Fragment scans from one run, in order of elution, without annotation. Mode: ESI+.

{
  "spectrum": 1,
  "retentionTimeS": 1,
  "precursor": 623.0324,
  "peaks": [[123.013, 7], [207.995, 6], [226.024, 7], [247.937, 7], [248.969, 7], [256.958, 8], [267.939, 9], [269.938, 9], [270.980, 7], [289.944, 8], [291.937, 10], [292.920, 7], [309.948, 7], [311.948, 7], [323.061, 7], [329.964, 11], [331.956, 12], [351.963, 11], [352.942, 8], [352.983, 7], [353.954, 14], [391.979, 9], [393.977, 14], [415.976, 17], [455.985, 21], [457.989, 7], [475.992, 26], [477.987, 36], [479.039, 10], [494.003, 8], [540.009, 100], [541.007, 9], [558.017, 36], [602.015, 10], [612.599, 7], [623.031, 81]]
}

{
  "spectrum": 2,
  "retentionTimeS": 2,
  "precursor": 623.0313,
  "peaks": [[125.993, 15], [188.009, 10], [215.093, 8], [229.986, 7], [243.937, 7], [247.936, 8], [250.912, 10], [252.933, 7], [269.941, 15], [272.940, 7], [287.950, 8], [289.944, 9], [291.943, 10], [292.924, 10], [331.948, 10], [333.952, 7], [351.962, 14], [353.953, 12], [363.904, 10], [368.965, 8], [380.854, 7], [393.973, 25], [413.979, 15], [415.972, 19], [455.987, 18], [456.994, 7], [468.065, 7], [475.992, 23], [477.992, 43], [493.024, 8], [540.008, 100], [541.011, 23], [558.018, 58], [602.022, 14], [621.056, 8], [623.030, 85]]
}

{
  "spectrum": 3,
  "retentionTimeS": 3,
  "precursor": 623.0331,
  "peaks": [[105.984, 8], [191.953, 8], [228.971, 8], [285.952, 8], [287.940, 14], [289.948, 10], [290.010, 10], [291.940, 10], [311.942, 9], [329.965, 9], [330.012, 8], [331.956, 15], [333.948, 13], [351.956, 13], [353.947, 13], [371.968, 7], [373.965, 11], [393.970, 28], [394.969, 8], [411.985, 11], [413.976, 13], [415.978, 27], [416.948, 8], [455.991, 19], [456.994, 9], [457.988, 17], [458.030, 8], [475.995, 30], [477.990, 48], [539.635, 8], [540.006, 100], [541.013, 26], [558.020, 62], [573.271, 8], [595.840, 8], [623.030, 81]]
}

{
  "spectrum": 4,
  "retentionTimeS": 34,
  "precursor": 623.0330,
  "peaks": [[47.968, 10], [125.992, 10], [149.025, 8], [206.969, 7], [266.982, 10], [267.938, 8], [287.952, 8], [289.943, 18], [291.938, 14], [311.955, 7], [331.962, 17], [332.016, 9], [333.955, 8], [336.955, 7], [351.956, 11], [352.013, 9], [393.973, 17], [395.971, 8], [411.997, 9], [413.972, 16], [415.973, 15], [441.911, 14], [455.986, 14], [457.095, 9], [457.979, 10], [459.002, 8], [475.998, 21], [476.997, 10], [477.996, 46], [478.979, 14], [526.901, 10], [540.009, 86], [541.005, 15], [542.020, 10], [558.022, 61], [623.033, 100]]
}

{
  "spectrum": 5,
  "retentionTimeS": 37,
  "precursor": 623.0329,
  "peaks": [[125.996, 9], [129.107, 9], [137.013, 8], [142.985, 8], [149.947, 8], [174.986, 9], [185.030, 8], [265.951, 10], [269.936, 12], [289.945, 13], [291.941, 8], [292.923, 9], [329.893, 9], [333.945, 8], [334.925, 8], [349.962, 11], [351.964, 10], [391.971, 13], [393.973, 19], [395.969, 10], [413.976, 11], [415.977, 13], [425.749, 8], [442.232, 8], [455.990, 12], [457.989, 19], [475.992, 35], [477.991, 30], [540.006, 100], [541.011, 28], [557.856, 10], [558.014, 58], [559.017, 9], [562.335, 8], [602.009, 11], [623.031, 62]]
}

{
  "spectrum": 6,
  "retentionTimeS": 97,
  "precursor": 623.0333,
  "peaks": [[170.971, 10], [208.969, 8], [245.937, 13], [274.934, 8], [280.923, 10], [289.945, 17], [290.928, 19], [292.933, 10], [329.962, 8], [331.951, 17], [333.960, 14], [353.958, 8], [361.164, 10], [371.988, 10], [393.975, 20], [395.990, 9], [398.063, 8], [413.979, 20], [415.965, 15], [432.856, 9], [434.958, 9], [455.989, 21], [457.989, 10], [475.992, 40], [477.012, 10], [477.989, 34], [479.044, 10], [480.002, 13], [511.768, 8], [540.007, 91], [540.070, 14], [541.010, 13], [558.018, 25], [559.022, 11], [605.042, 9], [623.037, 100]]
}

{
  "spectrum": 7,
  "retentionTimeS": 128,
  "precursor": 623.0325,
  "peaks": [[125.990, 12], [161.951, 8], [204.975, 11], [245.939, 8], [246.251, 9], [248.979, 9], [271.938, 8], [292.032, 9], [331.959, 11], [347.121, 9], [349.989, 9], [351.952, 8], [353.839, 9], [353.956, 12], [354.898, 8], [355.891, 8], [373.972, 9], [393.973, 20], [395.961, 26], [413.974, 23], [415.972, 15], [431.992, 10], [434.267, 8], [455.991, 13], [457.989, 13], [458.984, 8], [475.999, 38], [476.990, 10], [477.988, 41], [478.985, 10], [540.009, 83], [540.103, 11], [541.015, 20], [542.030, 8], [558.022, 50], [623.034, 100]]
}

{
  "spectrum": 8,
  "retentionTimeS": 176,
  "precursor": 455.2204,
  "peaks": [[80.951, 12], [86.098, 15], [102.054, 14], [111.081, 14], [122.036, 15], [130.065, 12], [155.081, 14], [169.131, 13], [171.075, 13], [181.044, 14], [183.153, 15], [189.089, 44], [209.101, 13], [212.113, 14], [213.090, 12], [215.140, 100], [227.153, 11], [229.121, 22], [247.135, 12], [247.188, 14], [258.155, 15], [261.131, 11], [270.183, 12], [279.150, 13], [292.052, 14], [301.145, 12], [312.186, 12], [327.083, 12], [357.126, 20], [359.126, 12], [383.174, 17], [397.354, 11], [414.349, 13], [417.186, 14], [437.983, 12], [453.218, 14]]
}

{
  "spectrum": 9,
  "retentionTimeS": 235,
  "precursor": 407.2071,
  "peaks": [[84.961, 14], [119.048, 12], [132.084, 11], [137.109, 14], [142.121, 10], [162.025, 9], [174.099, 9], [177.062, 12], [188.120, 12], [202.064, 14], [205.131, 24], [208.156, 12], [209.167, 11], [212.136, 14], [215.190, 11], [216.039, 14], [223.105, 10], [225.065, 100], [226.066, 33], [231.124, 12], [241.109, 9], [242.120, 12], [245.079, 13], [248.123, 13], [249.007, 10], [251.107, 13], [262.890, 14], [288.145, 12], [306.825, 14], [317.034, 10], [321.014, 11], [323.094, 10], [325.134, 11], [335.142, 11], [341.144, 12], [349.010, 12]]
}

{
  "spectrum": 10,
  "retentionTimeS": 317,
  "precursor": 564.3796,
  "peaks": [[129.101, 35], [132.102, 40], [143.073, 24], [147.049, 42], [184.071, 27], [202.108, 49], [245.148, 32], [248.809, 37], [260.167, 30], [290.221, 26], [297.167, 31], [306.216, 26], [309.066, 38], [310.187, 24], [333.176, 32], [340.282, 36], [342.776, 24], [354.205, 31], [356.191, 23], [368.359, 27], [376.877, 33], [377.155, 30], [378.929, 31], [379.006, 29], [381.010, 24], [395.004, 31], [400.093, 28], [417.153, 29], [443.019, 42], [451.173, 25], [455.041, 24], [467.159, 23], [470.766, 35], [502.738, 29], [505.339, 31], [564.380, 100]]
}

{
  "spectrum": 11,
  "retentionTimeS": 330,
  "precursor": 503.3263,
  "peaks": [[112.082, 13], [149.025, 10], [158.910, 14], [159.063, 13], [163.059, 10], [172.077, 13], [173.085, 11], [189.086, 10], [204.874, 12], [211.086, 9], [230.816, 15], [238.121, 10], [244.173, 100], [245.174, 31], [246.176, 18], [260.165, 77], [260.209, 12], [261.164, 34], [261.201, 10], [262.172, 10], [267.923, 11], [282.918, 11], [300.844, 9], [301.179, 11], [316.171, 9], [337.190, 11], [344.187, 10], [348.957, 9], [373.181, 9], [375.215, 15], [377.220, 10], [391.200, 10], [411.158, 9], [412.311, 18], [416.212, 12], [501.303, 10]]
}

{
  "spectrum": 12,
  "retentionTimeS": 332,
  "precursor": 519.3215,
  "peaks": [[91.055, 12], [102.043, 11], [142.951, 8], [155.084, 12], [159.066, 12], [167.102, 10], [169.014, 10], [172.072, 14], [211.083, 16], [222.933, 9], [223.049, 9], [232.096, 7], [247.063, 9], [260.165, 100], [261.171, 17], [262.175, 8], [263.061, 11], [265.006, 6], [290.160, 6], [291.964, 7], [298.807, 9], [300.914, 8], [314.815, 8], [318.856, 8], [327.062, 9], [331.046, 12], [334.880, 8], [348.894, 8], [357.231, 6], [367.127, 13], [372.046, 7], [374.861, 10], [376.183, 10], [388.990, 11], [412.356, 8], [440.270, 11]]
}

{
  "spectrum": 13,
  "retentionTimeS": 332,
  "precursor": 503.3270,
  "peaks": [[58.986, 10], [85.064, 12], [91.977, 12], [125.107, 12], [129.101, 12], [132.102, 13], [159.067, 10], [172.079, 13], [175.063, 11], [184.130, 11], [217.124, 13], [219.096, 21], [221.156, 14], [227.974, 10], [233.090, 11], [241.122, 13], [242.163, 11], [243.092, 11], [244.013, 17], [244.170, 100], [245.172, 19], [250.798, 10], [260.167, 61], [263.119, 11], [277.038, 16], [285.170, 12], [316.207, 11], [325.209, 10], [331.712, 13], [339.223, 10], [352.905, 10], [365.187, 10], [371.214, 13], [378.256, 11], [393.228, 10], [413.256, 11]]
}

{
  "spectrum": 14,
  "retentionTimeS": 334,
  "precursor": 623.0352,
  "peaks": [[125.994, 11], [184.970, 13], [217.160, 11], [244.949, 11], [289.950, 14], [291.937, 17], [298.199, 10], [311.953, 11], [328.912, 11], [329.172, 10], [331.962, 11], [333.950, 13], [351.955, 10], [404.911, 10], [413.977, 30], [414.980, 10], [415.973, 28], [430.845, 10], [455.991, 23], [475.999, 14], [476.212, 11], [477.994, 56], [478.120, 12], [478.989, 14], [509.298, 14], [520.005, 15], [526.045, 11], [540.008, 100], [558.021, 31], [559.017, 14], [585.464, 12], [586.397, 11], [619.503, 11], [621.335, 13], [621.421, 96], [623.034, 91]]
}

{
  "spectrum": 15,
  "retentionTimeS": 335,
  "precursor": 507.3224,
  "peaks": [[95.059, 13], [119.050, 10], [131.003, 13], [142.947, 13], [147.046, 11], [161.060, 13], [163.148, 12], [173.154, 13], [191.062, 11], [197.080, 10], [197.141, 13], [199.077, 11], [211.083, 10], [212.095, 41], [213.107, 10], [224.098, 13], [237.104, 27], [238.105, 11], [245.179, 11], [265.171, 12], [272.977, 11], [277.137, 10], [316.044, 16], [319.155, 11], [333.285, 12], [341.174, 11], [348.093, 17], [350.199, 12], [352.184, 26], [359.233, 11], [365.188, 23], [365.929, 13], [376.873, 10], [489.322, 12], [505.324, 16], [507.323, 100]]
}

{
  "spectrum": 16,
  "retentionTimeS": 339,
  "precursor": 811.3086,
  "peaks": [[116.078, 9], [135.008, 11], [181.079, 9], [184.073, 21], [186.210, 10], [194.085, 13], [213.150, 10], [239.082, 26], [268.909, 13], [279.203, 12], [307.184, 12], [337.235, 16], [353.207, 12], [369.240, 13], [383.131, 11], [398.035, 10], [409.160, 20], [410.158, 10], [417.190, 9], [421.272, 12], [425.137, 100], [427.138, 13], [427.184, 11], [428.261, 9], [467.081, 10], [497.993, 9], [502.256, 9], [561.769, 15], [562.170, 10], [573.372, 10], [595.336, 9], [624.082, 10], [650.015, 9], [676.890, 13], [677.076, 10], [717.330, 9]]
}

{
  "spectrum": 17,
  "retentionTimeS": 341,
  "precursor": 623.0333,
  "peaks": [[125.991, 17], [162.967, 12], [168.000, 13], [229.920, 21], [250.917, 15], [267.988, 13], [271.930, 12], [289.950, 17], [309.210, 12], [329.957, 14], [337.935, 12], [351.956, 24], [352.259, 12], [371.976, 18], [393.972, 24], [413.981, 16], [415.975, 30], [416.961, 20], [423.134, 12], [427.340, 14], [441.702, 15], [442.968, 14], [455.986, 18], [475.097, 20], [475.993, 25], [477.991, 48], [478.048, 16], [478.096, 16], [533.625, 14], [540.007, 89], [541.007, 13], [541.998, 17], [558.020, 29], [559.007, 15], [621.412, 31], [623.032, 100]]
}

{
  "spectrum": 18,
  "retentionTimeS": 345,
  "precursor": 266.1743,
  "peaks": [[109.101, 16], [112.991, 13], [128.053, 15], [130.062, 12], [158.074, 9], [159.069, 100], [160.100, 6], [162.053, 5], [172.078, 26], [181.121, 12], [182.099, 12], [184.076, 33], [185.086, 9], [194.085, 12], [198.099, 17], [211.089, 10]]
}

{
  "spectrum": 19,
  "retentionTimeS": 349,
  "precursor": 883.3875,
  "peaks": [[129.103, 11], [162.048, 12], [164.933, 16], [164.991, 9], [173.125, 15], [181.071, 14], [182.892, 10], [231.112, 15], [235.979, 10], [237.098, 10], [259.133, 13], [265.151, 13], [279.120, 11], [283.219, 12], [294.896, 9], [337.234, 9], [353.200, 11], [374.784, 9], [407.257, 11], [420.240, 12], [449.199, 15], [450.207, 9], [453.190, 100], [454.189, 14], [454.434, 12], [486.096, 14], [530.078, 12], [539.031, 12], [549.563, 14], [568.143, 11], [634.169, 11], [653.095, 11], [670.219, 9], [685.918, 9], [750.953, 11], [756.804, 14]]
}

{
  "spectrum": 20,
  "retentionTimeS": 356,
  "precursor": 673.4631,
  "peaks": [[77.038, 6], [136.079, 4], [216.086, 4], [229.098, 4], [232.756, 4], [241.057, 7], [267.162, 4], [279.236, 4], [294.186, 5], [315.105, 4], [317.207, 7], [319.225, 5], [333.205, 4], [333.999, 4], [337.234, 4], [341.208, 48], [342.210, 15], [343.227, 5], [357.201, 13], [359.165, 8], [359.217, 100], [360.223, 27], [361.227, 6], [365.100, 4], [367.264, 4], [535.143, 4], [635.458, 4]]
}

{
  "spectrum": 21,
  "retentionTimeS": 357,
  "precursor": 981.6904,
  "peaks": [[203.145, 4], [335.186, 4], [341.217, 5], [353.198, 9], [355.216, 5], [357.141, 5], [359.216, 18], [366.058, 4], [371.216, 6], [405.254, 7], [467.120, 5], [477.088, 5], [483.265, 4], [524.637, 4], [537.495, 4], [613.402, 5], [629.946, 5], [631.426, 100], [632.433, 39], [633.273, 5], [633.439, 8], [634.437, 4], [635.423, 7], [649.433, 32], [649.554, 5], [650.437, 16], [651.446, 4], [651.562, 5], [655.439, 4], [666.303, 4], [667.445, 44], [668.394, 5], [668.446, 16], [669.441, 5], [676.109, 4], [690.983, 5]]
}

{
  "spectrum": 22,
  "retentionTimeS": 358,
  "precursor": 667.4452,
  "peaks": [[213.856, 13], [247.137, 13], [263.193, 13], [280.932, 13], [292.161, 12], [318.182, 13], [333.204, 11], [334.207, 13], [335.194, 27], [336.193, 16], [337.197, 13], [337.235, 19], [341.214, 15], [350.198, 31], [351.198, 24], [351.341, 13], [352.202, 27], [352.259, 13], [353.201, 100], [353.270, 13], [354.202, 12], [355.208, 13], [357.202, 12], [359.208, 21], [371.080, 12], [371.211, 65], [371.291, 11], [372.227, 15], [373.176, 11], [389.221, 25], [451.219, 13], [469.210, 13], [563.051, 15], [613.440, 11], [631.420, 21], [632.426, 39]]
}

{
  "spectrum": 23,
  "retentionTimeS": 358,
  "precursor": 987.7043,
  "peaks": [[121.067, 6], [221.105, 9], [323.308, 9], [337.238, 11], [341.210, 7], [342.216, 7], [355.190, 7], [359.217, 100], [360.221, 28], [361.219, 13], [362.003, 7], [362.234, 7], [387.184, 8], [393.145, 7], [399.758, 6], [431.207, 9], [437.234, 8], [489.723, 8], [607.092, 6], [631.410, 7], [632.431, 17], [634.422, 8], [650.417, 6], [652.455, 8], [653.410, 8], [666.478, 6], [667.458, 7], [670.334, 6], [671.094, 8], [673.461, 6], [674.462, 13], [674.559, 7], [675.194, 8], [686.949, 6], [687.418, 7], [749.385, 6]]
}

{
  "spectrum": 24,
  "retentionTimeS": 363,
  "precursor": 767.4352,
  "peaks": [[151.005, 7], [153.056, 8], [165.124, 9], [166.981, 7], [185.135, 9], [208.943, 8], [219.021, 9], [221.993, 8], [281.133, 9], [335.218, 21], [336.253, 9], [337.191, 7], [337.238, 8], [347.655, 10], [355.130, 7], [355.179, 12], [358.209, 8], [359.210, 10], [366.027, 9], [393.729, 8], [413.277, 8], [436.757, 10], [449.115, 8], [451.820, 7], [453.190, 100], [453.290, 10], [454.192, 44], [455.199, 7], [457.321, 9], [513.109, 8], [540.274, 8], [621.047, 8], [625.062, 7], [661.070, 7], [677.113, 8], [729.145, 8]]
}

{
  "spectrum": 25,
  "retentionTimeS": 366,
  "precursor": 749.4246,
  "peaks": [[335.221, 14], [335.251, 5], [437.194, 100], [438.203, 21], [439.204, 12]]
}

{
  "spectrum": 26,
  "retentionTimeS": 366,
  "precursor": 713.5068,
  "peaks": [[280.265, 9], [282.280, 25], [283.289, 5], [296.201, 4], [299.308, 100], [300.311, 21], [437.195, 12], [437.297, 4], [438.198, 4]]
}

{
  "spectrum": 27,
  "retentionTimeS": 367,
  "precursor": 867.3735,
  "peaks": [[156.989, 4], [435.507, 5], [437.196, 16], [438.194, 8], [450.321, 5], [453.168, 100], [454.171, 18], [455.168, 24], [456.175, 7], [456.230, 4], [458.903, 4], [459.031, 4], [504.598, 4], [603.525, 4], [605.550, 5], [766.999, 4]]
}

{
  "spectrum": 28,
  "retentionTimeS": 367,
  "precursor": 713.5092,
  "peaks": [[280.265, 13], [281.277, 6], [282.280, 14], [283.282, 5], [299.307, 100], [300.311, 32], [301.315, 7], [437.191, 15]]
}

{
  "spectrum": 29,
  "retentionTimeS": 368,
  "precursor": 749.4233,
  "peaks": [[111.120, 7], [115.076, 5], [119.096, 5], [129.051, 6], [184.076, 5], [185.081, 5], [206.070, 5], [257.146, 8], [277.223, 5], [287.009, 5], [328.714, 5], [332.197, 5], [335.221, 42], [336.220, 5], [337.202, 5], [337.237, 6], [338.202, 6], [345.239, 5], [352.714, 5], [385.231, 5], [390.992, 7], [416.225, 5], [431.241, 6], [435.125, 6], [437.123, 5], [437.194, 100], [438.198, 24], [438.256, 6], [439.210, 6], [440.107, 5], [452.944, 5], [479.405, 6], [564.047, 5], [667.001, 5], [688.435, 6], [689.421, 6]]
}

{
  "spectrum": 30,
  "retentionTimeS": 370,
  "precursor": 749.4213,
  "peaks": [[184.082, 4], [197.121, 5], [229.116, 5], [233.165, 5], [266.165, 6], [303.231, 4], [335.217, 12], [339.174, 5], [347.329, 4], [351.293, 5], [357.084, 5], [380.881, 5], [413.276, 4], [415.226, 4], [416.212, 5], [437.192, 100], [438.190, 19], [439.207, 9], [439.282, 4], [440.194, 6], [441.050, 6], [441.133, 5], [574.457, 9], [659.011, 5], [733.272, 5]]
}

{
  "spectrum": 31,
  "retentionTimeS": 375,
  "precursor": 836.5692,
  "peaks": [[292.167, 5], [294.184, 100], [295.187, 27], [565.378, 13], [566.376, 5]]
}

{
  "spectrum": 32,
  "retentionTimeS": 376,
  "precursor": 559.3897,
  "peaks": [[270.186, 9], [272.203, 95], [273.205, 32], [288.197, 100], [289.200, 20]]
}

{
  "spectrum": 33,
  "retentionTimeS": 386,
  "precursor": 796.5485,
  "peaks": [[110.073, 20], [142.949, 17], [150.980, 19], [151.009, 21], [155.082, 17], [159.070, 16], [176.132, 17], [233.178, 14], [257.104, 16], [260.132, 17], [302.152, 14], [306.842, 13], [325.323, 18], [337.270, 19], [357.197, 19], [359.217, 16], [388.198, 19], [389.177, 20], [403.918, 13], [483.308, 17], [509.000, 16], [516.201, 16], [544.026, 18], [544.239, 15], [612.358, 16], [632.927, 15], [638.490, 13], [679.037, 13], [680.675, 15], [735.331, 13], [752.538, 13], [762.402, 17], [780.050, 19], [793.488, 15], [794.345, 13], [796.546, 100]]
}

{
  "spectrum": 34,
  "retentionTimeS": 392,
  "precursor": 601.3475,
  "peaks": [[135.126, 7], [169.071, 8], [199.105, 8], [243.073, 7], [245.157, 7], [248.258, 11], [253.288, 7], [272.166, 9], [282.277, 23], [282.334, 9], [283.275, 14], [298.218, 9], [301.300, 8], [305.215, 7], [320.199, 15], [320.222, 15], [321.139, 7], [321.202, 11], [322.274, 19], [323.162, 100], [323.215, 10], [323.274, 13], [324.164, 28], [324.239, 8], [339.289, 7], [346.286, 7], [353.122, 8], [372.107, 8], [415.122, 9], [420.164, 9], [420.233, 8], [453.258, 7], [459.249, 11], [513.019, 7], [584.344, 7], [585.406, 7]]
}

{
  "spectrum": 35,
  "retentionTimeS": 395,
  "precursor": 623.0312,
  "peaks": [[98.988, 15], [124.111, 12], [138.057, 13], [198.951, 12], [207.139, 17], [252.257, 12], [282.282, 24], [287.956, 14], [290.932, 19], [298.208, 12], [300.291, 18], [322.270, 21], [323.170, 23], [323.277, 25], [324.235, 13], [335.160, 12], [336.293, 14], [351.966, 27], [367.047, 12], [368.702, 12], [371.041, 13], [373.193, 12], [393.972, 19], [396.740, 13], [414.955, 14], [464.267, 13], [468.801, 12], [475.993, 41], [477.991, 31], [478.963, 12], [540.009, 84], [541.009, 20], [558.018, 38], [562.967, 12], [604.015, 17], [623.034, 100]]
}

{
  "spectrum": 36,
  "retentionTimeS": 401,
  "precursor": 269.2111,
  "peaks": [[64.068, 8], [80.973, 12], [93.069, 12], [98.988, 12], [109.099, 10], [114.995, 17], [118.966, 10], [123.052, 13], [128.055, 10], [130.063, 7], [131.151, 8], [136.932, 5], [141.087, 11], [146.063, 12], [146.912, 7], [158.193, 39], [159.069, 100], [159.198, 10], [160.077, 13], [168.082, 9], [169.081, 11], [172.077, 21], [173.085, 11], [175.059, 7], [184.078, 32], [185.082, 9], [186.059, 10], [186.091, 8], [186.114, 13], [188.930, 10], [195.117, 12], [201.076, 8], [210.088, 13], [214.118, 10], [228.984, 9]]
}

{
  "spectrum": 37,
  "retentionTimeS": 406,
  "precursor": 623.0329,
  "peaks": [[142.978, 12], [204.974, 10], [265.942, 11], [268.920, 10], [290.109, 11], [296.174, 11], [310.310, 19], [311.976, 11], [327.337, 10], [329.953, 10], [342.243, 10], [351.960, 17], [352.254, 10], [393.973, 38], [397.025, 11], [413.979, 15], [415.976, 17], [416.961, 10], [455.989, 14], [456.987, 10], [457.986, 18], [471.163, 14], [475.990, 30], [477.997, 26], [479.067, 11], [480.765, 11], [512.362, 14], [532.250, 10], [540.005, 88], [541.022, 14], [558.017, 33], [559.023, 11], [559.346, 11], [561.214, 10], [567.282, 11], [623.031, 100]]
}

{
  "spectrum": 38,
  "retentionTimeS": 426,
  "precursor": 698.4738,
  "peaks": [[104.858, 8], [111.114, 9], [121.065, 6], [132.079, 9], [137.136, 6], [169.063, 7], [170.060, 6], [219.106, 7], [222.897, 7], [229.203, 7], [260.860, 7], [279.126, 6], [299.153, 7], [299.231, 9], [300.233, 100], [301.233, 16], [301.263, 7], [302.301, 6], [351.133, 6], [353.340, 8], [355.122, 6], [355.201, 11], [366.156, 9], [405.194, 6], [417.279, 7], [421.235, 7], [424.235, 9], [427.328, 6], [432.234, 7], [488.280, 7], [517.219, 9], [548.245, 6], [561.025, 7], [573.486, 7], [590.848, 6], [599.247, 9]]
}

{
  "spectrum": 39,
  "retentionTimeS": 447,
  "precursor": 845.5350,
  "peaks": [[155.008, 8], [184.074, 17], [199.108, 7], [217.089, 8], [324.955, 8], [327.108, 7], [336.402, 9], [349.162, 7], [372.329, 8], [379.172, 22], [379.266, 13], [380.179, 7], [381.180, 8], [422.199, 9], [425.219, 10], [435.250, 8], [450.194, 7], [504.995, 8], [524.300, 7], [527.316, 9], [533.356, 9], [546.306, 8], [546.357, 11], [546.492, 8], [547.331, 10], [548.334, 15], [549.102, 7], [549.301, 100], [549.400, 7], [549.964, 12], [550.299, 31], [551.322, 7], [552.302, 9], [661.608, 15], [694.337, 7], [702.659, 7]]
}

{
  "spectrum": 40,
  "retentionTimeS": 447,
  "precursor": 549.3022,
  "peaks": [[63.960, 7], [104.992, 10], [133.065, 8], [133.092, 10], [134.104, 8], [144.087, 7], [150.131, 9], [158.089, 8], [215.103, 8], [228.139, 11], [233.114, 13], [234.120, 16], [237.150, 10], [242.110, 13], [245.179, 8], [255.113, 8], [256.242, 7], [275.136, 8], [288.213, 8], [298.172, 11], [319.225, 12], [320.217, 9], [340.322, 8], [341.174, 8], [361.168, 8], [377.082, 8], [379.170, 100], [379.238, 11], [380.177, 30], [381.173, 14], [397.176, 8], [426.232, 8], [439.166, 9], [546.306, 9], [547.315, 9], [549.300, 13]]
}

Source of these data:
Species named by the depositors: Homo sapiens
Mass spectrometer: maXis
Preparation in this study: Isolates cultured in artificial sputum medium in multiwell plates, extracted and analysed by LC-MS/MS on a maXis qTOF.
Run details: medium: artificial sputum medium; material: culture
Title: CF Strains ASM Media
